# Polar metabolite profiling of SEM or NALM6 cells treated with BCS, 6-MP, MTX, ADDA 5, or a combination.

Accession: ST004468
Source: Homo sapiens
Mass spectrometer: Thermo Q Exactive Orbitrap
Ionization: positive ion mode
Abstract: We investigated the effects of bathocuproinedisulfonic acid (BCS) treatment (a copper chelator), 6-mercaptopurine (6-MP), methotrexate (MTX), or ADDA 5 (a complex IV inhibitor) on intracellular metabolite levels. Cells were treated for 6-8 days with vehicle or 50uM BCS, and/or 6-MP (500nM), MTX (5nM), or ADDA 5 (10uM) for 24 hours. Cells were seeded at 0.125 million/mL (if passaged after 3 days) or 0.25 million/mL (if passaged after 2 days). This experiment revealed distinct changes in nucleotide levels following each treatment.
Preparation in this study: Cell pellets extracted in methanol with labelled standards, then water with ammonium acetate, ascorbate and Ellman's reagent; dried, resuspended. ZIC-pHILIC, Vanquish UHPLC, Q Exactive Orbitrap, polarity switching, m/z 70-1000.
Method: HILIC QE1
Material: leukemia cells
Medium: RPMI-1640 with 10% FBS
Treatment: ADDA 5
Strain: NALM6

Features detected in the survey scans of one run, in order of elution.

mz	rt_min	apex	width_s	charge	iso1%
299.087	13.26	3.2e4	11	-	-
190.034	13.26	3.2e4	13	-	-
227.102	13.26	3.1e4	48	-	-
168.069	13.26	3.1e4	28	-	-
262.050	13.26	2.9e4	20	-	-
211.169	13.26	2.9e4	33	-	-
433.330	13.36	4.8e4	43	-	-
136.100	13.36	4.0e4	26	-	-
270.102	13.39	1.1e5	23	-	-
734.981	13.39	8.4e4	20	1	40
199.091	13.39	4.1e4	21	-	-
329.004	13.39	3.3e4	36	-	-
124.082	13.47	2.0e5	23	-	-
104.070	13.47	6.4e4	25	-	-
99.055	13.47	4.4e4	16	-	-
127.061	13.47	2.8e4	28	-	-
124.082	13.50	2.6e5	21	-	-
88.076	13.50	2.5e5	11	-	-
114.066	13.50	1.7e5	23	-	-
120.065	13.50	1.4e5	25	-	-
74.060	13.50	1.3e5	29	-	-
128.034	13.50	1.3e5	31	-	-
119.085	13.50	1.3e5	15	-	-
155.092	13.50	1.2e5	29	-	-
124.050	13.50	8.3e4	10	-	-
85.076	13.50	7.6e4	28	-	-
117.102	13.50	7.6e4	26	-	-
135.101	13.50	6.7e4	28	-	-
127.050	13.50	6.6e4	29	-	-
113.071	13.50	6.4e4	28	-	-
112.050	13.50	5.7e4	28	-	-
111.066	13.50	4.9e4	38	-	-
133.079	13.50	4.4e4	23	-	-
283.078	13.50	4.3e4	29	-	-
90.055	13.50	4.0e4	28	-	-
288.195	13.50	3.7e4	21	-	-
112.075	13.50	3.3e4	28	-	-
125.084	13.53	3.6e5	7	-	-
130.050	13.53	2.9e5	28	-	-
79.021	13.53	1.4e5	21	-	-
155.045	13.53	1.1e5	29	-	-
143.039	13.53	1.1e5	28	-	-
237.163	13.53	7.9e4	16	-	-
167.045	13.53	6.1e4	29	-	-
196.006	13.53	5.9e4	36	-	-
115.123	13.53	5.8e4	16	-	-
290.240	13.53	5.4e4	38	-	-
196.060	13.53	5.0e4	36	-	-
168.065	13.53	4.8e4	28	-	-
239.066	13.53	4.7e4	31	-	-
95.060	13.53	4.5e4	36	-	-
415.008	13.53	4.3e4	23	-	-
163.111	13.53	4.3e4	41	-	-
323.015	13.53	4.2e4	29	-	-
132.102	13.53	3.9e4	28	-	-
129.066	13.53	3.6e4	28	-	-
98.096	13.53	3.4e4	26	-	-
709.933	13.53	3.3e4	20	-	-
336.023	13.53	3.2e4	43	-	-
90.094	13.53	3.0e4	18	-	-
195.135	13.53	3.0e4	23	-	-
197.017	13.53	2.9e4	13	-	-
83.060	13.56	4.3e5	11	1	6
102.055	13.56	3.6e5	15	-	-
101.071	13.56	1.8e5	18	-	-
102.128	13.56	1.1e5	15	-	-
153.077	13.56	1.0e5	29	-	-
81.045	13.56	1.0e5	15	-	-
124.123	13.56	6.8e4	15	-	-
86.060	13.56	6.2e4	23	-	-
123.079	13.56	5.1e4	15	-	-
117.113	13.56	3.9e4	25	-	-
97.039	13.56	3.6e4	16	-	-
89.071	13.56	3.5e4	13	-	-
100.082	13.56	3.4e4	26	-	-
371.021	13.56	3.4e4	11	-	-
205.061	13.56	3.2e4	18	-	-
132.065	13.56	3.0e4	11	-	-
202.108	13.56	2.9e4	16	-	-
100.063	13.58	3.3e5	11	-	-
102.091	13.58	5.2e4	23	-	-
90.091	13.58	4.6e4	23	-	-
137.082	13.58	3.3e4	51	-	-
558.986	13.64	6.5e4	18	-	-
366.066	13.64	6.1e4	21	-	-
557.993	13.64	4.9e4	16	-	-
420.318	13.64	4.5e4	25	-	-
224.055	13.64	3.4e4	21	-	-
125.084	13.67	3.6e5	15	-	-
124.090	13.67	2.1e5	11	-	-
119.085	13.67	1.2e5	10	-	-
183.076	13.67	8.2e4	36	-	-
124.051	13.67	5.4e4	16	-	-
196.016	13.67	5.3e4	39	-	-
180.065	13.67	4.6e4	43	-	-
74.096	13.69	6.0e5	7	-	-
196.119	13.69	7.0e4	33	-	-
124.098	13.75	2.9e4	21	-	-
167.092	13.75	2.9e4	28	-	-
85.039	13.91	2.5e5	11	-	-
72.068	13.91	1.5e5	11	-	-
153.077	13.91	1.0e5	15	-	-
179.093	13.91	6.7e4	8	-	-
124.094	13.91	5.3e4	7	-	-
118.050	13.91	3.1e4	15	-	-
154.990	13.94	1.1e5	66	-	-
188.175	13.97	2.9e5	77	-	-
197.100	13.97	2.8e5	15	-	-
175.111	13.97	1.9e5	18	-	-
184.130	13.97	1.8e5	18	-	-
79.021	13.97	1.4e5	11	-	-
207.109	13.97	1.4e5	15	-	-
175.125	13.97	8.3e4	26	-	-
175.108	13.97	7.1e4	21	-	-
175.057	13.97	4.9e4	16	-	-
144.102	13.97	4.7e4	16	-	-
229.091	13.97	4.7e4	16	-	-
157.108	13.97	4.2e4	16	-	-
115.086	13.97	4.1e4	13	-	-
307.267	13.97	4.0e4	28	-	-
112.087	13.97	4.0e4	26	-	-
414.025	13.97	3.5e4	18	-	-
202.143	13.97	3.3e4	11	-	-
237.169	13.97	3.1e4	13	-	-
184.124	13.99	5.0e5	16	-	-
158.092	13.99	3.4e5	16	-	-
176.116	13.99	3.4e5	18	1	7
119.085	13.99	1.6e5	11	-	-
167.103	13.99	1.2e5	23	-	-
138.105	13.99	1.2e5	16	-	-
130.097	13.99	9.8e4	18	-	-
219.082	13.99	9.8e4	16	-	-
436.222	13.99	7.8e4	38	-	-
428.036	13.99	6.7e4	15	-	-
70.065	13.99	6.3e4	25	-	-
122.084	13.99	5.8e4	33	-	-
409.072	13.99	4.9e4	11	-	-
203.102	13.99	4.9e4	31	-	-
123.080	13.99	4.7e4	10	-	-
221.055	13.99	4.3e4	141	-	-
125.107	13.99	3.9e4	11	-	-
135.055	13.99	3.8e4	57	-	-
227.175	13.99	3.8e4	21	-	-
253.096	13.99	3.6e4	8	-	-
537.190	13.99	3.5e4	13	-	-
485.219	13.99	3.2e4	25	-	-
75.075	13.99	3.1e4	15	-	-
374.362	13.99	3.1e4	23	-	-
709.934	14.02	9.5e4	10	-	-
175.129	14.02	7.6e4	21	-	-
175.180	14.02	6.8e4	30	-	-
259.088	14.02	4.1e4	11	-	-
185.138	14.02	3.6e4	18	-	-
330.336	14.02	3.3e4	54	-	-
180.029	14.02	2.9e4	36	-	-
99.055	14.05	5.8e4	54	-	-
135.101	14.07	1.6e5	8	-	-
191.164	14.07	9.9e4	8	-	-
90.055	14.07	5.6e4	31	-	-
136.075	14.07	3.8e4	18	-	-
97.076	14.07	3.6e4	16	-	-
167.034	14.07	3.1e4	28	-	-
176.139	14.10	2.3e5	8	-	-
102.127	14.10	2.1e5	8	-	-
115.123	14.10	1.4e5	23	-	-
88.112	14.10	1.1e5	26	-	-
117.113	14.10	7.4e4	26	-	-
104.107	14.10	5.5e4	52	-	-
89.071	14.10	5.3e4	30	-	-
98.096	14.10	5.3e4	25	-	-
96.081	14.10	4.7e4	31	-	-
88.021	14.10	4.2e4	31	-	-
130.086	14.10	4.2e4	30	-	-
97.039	14.10	3.7e4	38	-	-
110.071	14.10	3.4e4	18	-	-
83.060	14.13	6.5e5	10	-	-
508.002	14.13	6.2e4	85	-	-
124.094	14.13	6.0e4	28	-	-
124.123	14.13	5.3e4	39	-	-
96.044	14.13	5.1e4	110	-	-
179.081	14.13	5.0e4	155	-	-
152.107	14.13	3.4e4	16	-	-
172.096	14.13	3.1e4	25	-	-
175.071	14.13	3.1e4	16	-	-
178.035	14.13	2.8e4	13	-	-
100.063	14.16	5.4e5	15	-	-
125.084	14.16	3.8e5	11	-	-
114.066	14.16	2.9e5	7	-	-
76.039	14.16	2.5e5	8	-	-
153.077	14.16	1.4e5	7	-	-
155.092	14.16	1.2e5	20	-	-
85.076	14.16	7.9e4	31	-	-
103.086	14.16	4.8e4	25	-	-
117.066	14.16	3.2e4	16	-	-
126.066	14.18	5.0e4	100	-	-
178.108	14.18	5.0e4	34	-	-
227.102	14.18	4.0e4	33	-	-
170.044	14.18	3.1e4	34	-	-
119.085	14.21	2.2e5	13	-	-
519.260	14.21	1.4e5	82	-	-
208.045	14.21	5.0e4	21	-	-
128.107	14.21	4.3e4	28	-	-
237.169	14.21	4.3e4	13	-	-
118.122	14.21	4.2e4	21	-	-
164.034	14.21	3.6e4	39	-	-
242.065	14.21	3.5e4	30	-	-
378.968	14.21	3.0e4	21	-	-
183.040	14.21	3.0e4	18	-	-
329.061	14.24	3.7e4	34	-	-
224.055	14.24	3.3e4	39	-	-
252.105	14.24	2.8e4	10	-	-
89.107	14.27	1.5e5	10	-	-
104.070	14.27	1.3e5	13	-	-
117.138	14.27	4.4e4	25	-	-
100.039	14.27	3.7e4	31	-	-
158.081	14.27	3.5e4	67	-	-
120.065	14.29	3.2e5	13	-	-
286.248	14.29	1.0e5	16	-	-
174.998	14.29	5.1e4	72	-	-
113.034	14.29	3.7e4	30	-	-
125.084	14.35	2.5e5	20	-	-
722.509	14.35	8.1e4	51	-	-
566.016	14.35	6.3e4	21	-	-
288.195	14.35	5.2e4	78	-	-
190.034	14.35	4.2e4	57	-	-
140.107	14.35	3.5e4	8	-	-
178.061	14.35	3.5e4	23	-	-
268.103	14.35	3.4e4	43	-	-
214.143	14.35	3.2e4	15	-	-
172.024	14.38	6.7e4	69	-	-
179.045	14.38	4.2e4	88	-	-
378.968	14.38	3.5e4	11	-	-
451.119	14.38	3.3e4	10	-	-
161.071	14.40	6.2e4	145	-	-
136.075	14.40	4.1e4	31	-	-
157.061	14.40	3.9e4	59	-	-
215.139	14.40	2.8e4	15	-	-
371.171	14.40	2.8e4	25	-	-
709.934	14.48	7.8e4	39	-	-
164.930	14.48	5.4e4	70	-	-
149.082	14.48	3.4e4	13	-	-
119.085	14.57	2.0e5	21	-	-
416.001	14.57	5.0e4	57	-	-
158.986	14.57	4.0e4	20	-	-
170.045	14.57	3.6e4	33	-	-
152.082	14.57	3.6e4	41	-	-
130.086	14.57	3.4e4	15	-	-
159.168	14.59	5.6e4	15	-	-
123.091	14.59	4.6e4	154	-	-
132.065	14.59	4.6e4	93	-	-
160.133	14.59	3.6e4	96	-	-
828.087	14.59	3.6e4	15	-	-
523.254	14.59	3.0e4	15	-	-
173.092	14.62	6.0e4	56	-	-
485.219	14.62	4.4e4	21	-	-
118.122	14.62	4.3e4	18	-	-
330.336	14.62	4.3e4	82	-	-
204.170	14.62	3.1e4	11	-	-
151.021	14.62	3.0e4	23	-	-
444.379	14.65	2.4e5	114	-	-
254.107	14.65	1.7e5	188	-	-
370.168	14.65	1.6e5	109	-	-
386.162	14.65	1.5e5	121	1	24
358.367	14.65	9.6e4	121	-	-
548.228	14.65	5.5e4	93	-	-
403.118	14.65	4.4e4	124	-	-
473.264	14.65	4.1e4	75	-	-
121.076	14.65	4.0e4	23	-	-
145.133	14.65	4.0e4	57	-	-
272.185	14.65	3.9e4	52	-	-
169.133	14.65	3.7e4	8	-	-
168.946	14.65	3.7e4	16	-	-
234.917	14.65	3.7e4	51	-	-
321.912	14.65	3.5e4	25	-	-
322.910	14.65	3.2e4	16	-	-
110.060	14.65	2.9e4	13	-	-
168.138	14.65	2.9e4	10	-	-
156.077	14.68	4.5e5	119	1	7
119.085	14.68	2.2e5	8	-	-
438.220	14.68	2.0e5	116	1	30
449.337	14.68	1.1e5	98	-	-
428.384	14.68	1.1e5	111	-	-
410.374	14.68	9.2e4	85	-	-
159.076	14.68	9.2e4	36	-	-
355.154	14.68	8.1e4	54	-	-
507.260	14.68	6.3e4	111	-	-
143.081	14.68	5.5e4	96	-	-
180.109	14.68	5.2e4	96	-	-
151.050	14.68	4.9e4	157	-	-
169.097	14.68	4.7e4	126	-	-
128.107	14.68	4.6e4	59	-	-
399.346	14.68	4.6e4	59	-	-
237.169	14.68	4.5e4	101	-	-
307.267	14.68	4.1e4	29	-	-
215.223	14.68	4.0e4	43	-	-
168.029	14.68	4.0e4	64	-	-
255.100	14.68	4.0e4	46	-	-
206.055	14.68	3.9e4	67	-	-
192.076	14.68	3.8e4	114	-	-
140.070	14.68	3.8e4	85	-	-
189.179	14.68	3.8e4	11	-	-
300.216	14.68	3.7e4	44	-	-
100.039	14.68	3.7e4	55	-	-
187.180	14.68	3.5e4	15	-	-
182.009	14.68	3.4e4	34	-	-
352.168	14.68	3.2e4	11	-	-
273.167	14.68	3.0e4	23	-	-
250.177	14.68	2.9e4	25	-	-
243.206	14.68	2.9e4	11	-	-
302.244	14.70	9.8e4	20	-	-
142.948	14.70	6.0e4	70	-	-
145.170	14.70	5.8e4	96	-	-
163.075	14.70	3.7e4	67	-	-
182.190	14.70	3.4e4	15	-	-
286.248	14.73	9.3e4	101	-	-
189.196	14.73	5.1e4	106	-	-
72.044	14.73	3.7e4	49	-	-
204.050	14.73	3.5e4	8	-	-
186.039	14.73	3.2e4	57	-	-
270.242	14.76	4.6e4	54	-	-
471.269	14.76	4.3e4	41	-	-
115.086	14.76	3.1e4	13	-	-
734.982	14.79	9.7e4	26	1	41
710.077	14.79	6.3e4	29	-	-
226.159	14.81	4.3e4	113	-	-
328.175	14.81	3.3e4	29	-	-
222.149	14.87	3.4e4	11	-	-
244.933	14.87	3.2e4	11	-	-
414.027	14.89	2.1e5	20	-	-
327.139	14.89	1.4e5	39	-	-
436.009	14.89	1.0e5	20	-	-
152.056	14.89	7.8e4	101	-	-
368.164	14.89	6.9e4	131	-	-
197.092	14.89	4.7e4	92	-	-
257.932	14.89	4.3e4	7	-	-
255.100	14.89	4.2e4	36	-	-
315.970	14.89	3.7e4	8	-	-
205.081	14.89	3.6e4	23	-	-
203.102	14.89	3.2e4	20	-	-
178.035	14.89	3.1e4	11	-	-
204.170	14.89	2.9e4	21	-	-
164.107	14.89	2.8e4	11	-	-
710.220	14.92	5.4e4	18	-	-
167.106	14.92	3.1e4	10	-	-
445.383	14.95	7.2e4	95	-	-
485.219	14.95	4.7e4	47	-	-
136.075	14.95	4.5e4	41	-	-
252.105	14.95	4.5e4	18	-	-
118.090	14.95	4.4e4	21	-	-
180.174	14.95	3.7e4	28	-	-
273.253	14.95	3.5e4	39	-	-
352.168	14.95	3.4e4	47	-	-
201.123	14.95	3.4e4	36	-	-
427.166	14.95	3.3e4	24	-	-
104.107	14.95	3.3e4	13	-	-
176.082	14.95	3.2e4	16	-	-
371.171	14.95	3.0e4	24	-	-
168.102	14.95	3.0e4	23	-	-
268.103	14.95	2.8e4	10	-	-
119.085	14.98	2.1e5	31	-	-
127.061	14.98	5.1e4	75	-	-
193.122	14.98	3.4e4	13	-	-
140.045	14.98	3.2e4	18	-	-
206.113	15.00	4.3e4	36	-	-
254.175	15.00	3.6e4	15	-	-
101.071	15.06	2.1e5	103	-	-
503.230	15.06	8.5e4	105	-	-
354.152	15.06	3.5e4	54	-	-
424.966	15.08	5.9e4	24	-	-
525.280	15.08	5.0e4	106	-	-
384.159	15.08	3.6e4	24	-	-
121.076	15.08	2.9e4	13	-	-
387.166	15.08	2.9e4	37	-	-
456.938	15.11	5.1e5	26	1	16
430.000	15.11	4.8e5	20	1	17
270.148	15.11	1.0e5	114	-	-
194.045	15.11	4.2e4	39	-	-
354.336	15.11	3.2e4	29	-	-
216.011	15.11	3.0e4	24	-	-
434.956	15.14	1.9e5	16	-	-
450.930	15.17	1.2e5	18	-	-
868.904	15.17	6.5e4	15	-	-
190.034	15.17	4.2e4	15	-	-
199.169	15.17	3.7e4	20	-	-
166.013	15.17	3.2e4	11	-	-
450.340	15.22	3.1e4	13	-	-
472.912	15.25	7.6e4	26	-	-
478.920	15.25	6.8e4	28	-	-
343.147	15.25	6.7e4	111	-	-
134.056	15.25	4.4e4	36	-	-
169.133	15.25	3.5e4	31	-	-
116.045	15.27	1.1e5	70	-	-
174.112	15.27	3.3e4	11	-	-
204.065	15.27	2.8e4	16	-	-
224.055	15.27	2.8e4	15	-	-
205.060	15.30	3.8e4	105	-	-
457.303	15.30	3.6e4	31	-	-
152.082	15.30	3.1e4	23	-	-
225.071	15.30	2.9e4	15	-	-
185.184	15.33	4.4e4	105	-	-
